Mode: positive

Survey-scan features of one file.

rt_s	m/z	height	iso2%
245	510.653	2.8e4	-
245	618.958	2.5e4	-
245	626.566	2.5e4	-
245	765.439	2.4e4	-
245	615.156	2.2e4	-
245	763.944	2.1e4	-
245	515.307	2.1e4	-
245	618.556	2.0e4	-
245	607.170	2.0e4	-
245	514.146	1.8e4	-
245	511.476	1.8e4	-
245	764.198	1.7e4	-
245	506.150	1.7e4	-
245	619.560	1.6e4	-
245	747.438	1.3e4	-
245	520.992	6.1e4	-
245	521.655	5.1e4	-
245	525.491	4.9e4	-
245	623.363	4.8e4	-
245	773.461	4.6e4	-
245	623.762	4.3e4	-
245	518.154	4.1e4	-
245	517.985	4.1e4	-
245	520.825	4.1e4	-
245	522.647	3.9e4	-
245	635.170	3.3e4	-
245	776.454	3.3e4	-
245	622.183	3.3e4	-
245	766.976	3.1e4	-
245	634.170	2.9e4	-
245	776.195	2.9e4	-
245	522.154	2.8e4	-
245	519.152	2.7e4	-
245	623.162	2.7e4	-
245	774.953	2.6e4	-
245	518.984	2.5e4	-
245	627.365	2.4e4	-
245	522.481	2.4e4	-
245	624.965	2.3e4	-
245	775.204	2.3e4	-
